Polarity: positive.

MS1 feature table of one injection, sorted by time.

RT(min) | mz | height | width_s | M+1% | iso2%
18.65 | 139.970 | 3.3e1 | 3 | - | -
18.65 | 100.936 | 1.6e1 | 8 | - | -
18.65 | 233.875 | 3.0e0 | 3 | - | -
18.66 | 112.960 | 1.1e1 | 4 | - | -
18.67 | 154.967 | 8.9e0 | 3 | - | -
18.68 | 130.973 | 3.4e1 | 6 | - | -
18.68 | 303.896 | 9.1e0 | 10 | - | -
18.68 | 140.956 | 8.1e0 | 5 | - | -
18.69 | 131.928 | 4.1e0 | 6 | - | -
18.70 | 185.989 | 1.7e1 | 7 | - | -
18.70 | 100.938 | 1.6e1 | 4 | - | -
18.70 | 156.969 | 9.1e0 | 4 | - | -
18.72 | 126.972 | 7.0e0 | 5 | - | -
18.74 | 102.092 | 1.6e1 | 7 | - | -
18.75 | 159.973 | 1.7e1 | 8 | - | -
18.76 | 111.982 | 8.1e0 | 4 | - | -
18.76 | 275.895 | 4.1e0 | 5 | - | -
18.76 | 145.934 | 2.8e1 | 7 | - | -
18.76 | 246.865 | 1.7e1 | 6 | - | -
18.77 | 100.933 | 2.0e1 | 10 | - | -
18.77 | 146.942 | 1.9e1 | 7 | - | -
18.77 | 107.952 | 1.1e1 | 4 | - | -
18.78 | 135.950 | 2.9e1 | 5 | - | -
18.79 | 143.963 | 3.9e1 | 23 | - | -
18.79 | 258.893 | 2.2e1 | 5 | - | -
18.80 | 101.968 | 5.2e0 | 4 | - | -
18.81 | 186.959 | 2.0e1 | 3 | - | -
18.81 | 453.794 | 1.2e1 | 9 | - | -
18.81 | 151.947 | 5.1e0 | 4 | - | -
18.82 | 139.968 | 3.3e1 | 9 | - | -
18.82 | 115.961 | 6.3e0 | 5 | - | -
18.85 | 155.007 | 2.6e1 | 10 | - | -
18.85 | 160.984 | 9.1e0 | 5 | - | -
18.86 | 130.971 | 3.3e1 | 8 | - | -
18.86 | 304.894 | 8.1e0 | 4 | - | -
18.87 | 115.974 | 7.1e0 | 4 | - | -
18.87 | 338.846 | 4.1e0 | 4 | - | -
18.88 | 128.956 | 3.0e1 | 12 | - | -
18.89 | 159.972 | 1.4e1 | 6 | - | -
18.89 | 140.967 | 6.1e0 | 4 | - | -
18.92 | 303.889 | 4.1e0 | 4 | - | -
18.92 | 125.963 | 4.1e0 | 5 | - | -
18.93 | 139.967 | 2.2e1 | 5 | - | -
18.94 | 186.959 | 2.3e1 | 6 | - | -
18.94 | 262.860 | 1.1e1 | 5 | - | -
18.94 | 100.940 | 1.0e1 | 9 | - | -
18.95 | 139.963 | 2.3e1 | 5 | - | -
18.95 | 195.916 | 5.1e0 | 6 | - | -
18.97 | 163.942 | 1.2e1 | 3 | - | -
18.98 | 117.939 | 3.8e1 | 43 | - | -
18.98 | 414.763 | 4.1e0 | 4 | - | -
18.98 | 114.963 | 6.1e0 | 3 | - | -
18.98 | 129.959 | 5.4e0 | 5 | - | -
18.98 | 281.061 | 4.1e0 | 5 | - | -
18.99 | 149.959 | 1.0e1 | 7 | - | -
18.99 | 111.971 | 5.7e0 | 5 | - | -
19.01 | 156.021 | 5.1e0 | 4 | - | -
19.02 | 186.963 | 2.1e1 | 4 | - | -
19.03 | 155.002 | 2.0e1 | 4 | - | -
19.03 | 111.034 | 6.5e0 | 4 | - | -
19.03 | 129.039 | 5.1e0 | 3 | - | -
19.03 | 126.964 | 4.1e0 | 8 | - | -
19.06 | 143.962 | 3.6e1 | 7 | - | -
19.06 | 130.968 | 1.9e1 | 6 | - | -
19.06 | 220.042 | 7.1e0 | 6 | - | -
19.07 | 128.952 | 2.5e1 | 19 | - | -
19.07 | 406.806 | 6.1e0 | 4 | - | -
19.07 | 151.964 | 4.1e0 | 5 | - | -
19.08 | 107.072 | 6.1e0 | 5 | - | -
19.09 | 107.953 | 1.5e1 | 11 | - | -
19.09 | 182.976 | 1.4e1 | 4 | - | -
19.09 | 159.971 | 1.6e1 | 7 | - | -
19.09 | 156.011 | 6.1e0 | 3 | - | -
19.10 | 111.974 | 7.1e0 | 4 | - | -
19.10 | 151.943 | 3.0e0 | 5 | - | -
19.12 | 145.935 | 3.5e1 | 5 | - | -
19.12 | 114.972 | 8.1e0 | 5 | - | -
19.12 | 101.964 | 8.1e0 | 3 | - | -
19.13 | 262.864 | 8.1e0 | 5 | - | -
19.14 | 241.892 | 6.5e0 | 5 | - | -
19.14 | 100.933 | 1.1e1 | 6 | - | -
19.14 | 114.978 | 7.5e0 | 5 | - | -
19.15 | 220.047 | 5.7e0 | 3 | - | -
19.16 | 130.971 | 2.1e1 | 7 | - | -
19.16 | 183.002 | 6.1e0 | 4 | - | -
19.18 | 145.967 | 8.8e0 | 4 | - | -
19.18 | 182.968 | 7.5e0 | 4 | - | -
19.20 | 145.931 | 2.9e1 | 3 | - | -
19.20 | 142.970 | 2.4e1 | 4 | - | -
19.23 | 241.884 | 7.1e0 | 5 | - | -
19.26 | 246.868 | 6.7e0 | 5 | - | -
19.27 | 145.938 | 3.9e1 | 3 | - | -
19.28 | 158.004 | 4.1e0 | 4 | - | -
19.29 | 185.981 | 9.5e0 | 4 | - | -
19.29 | 235.891 | 4.1e0 | 10 | - | -
19.31 | 107.071 | 6.1e0 | 4 | - | -
19.31 | 111.967 | 4.1e0 | 4 | - | -
19.31 | 102.130 | 3.0e0 | 12 | - | -
19.31 | 281.055 | 7.1e0 | 4 | - | -
19.31 | 453.792 | 5.1e0 | 3 | - | -
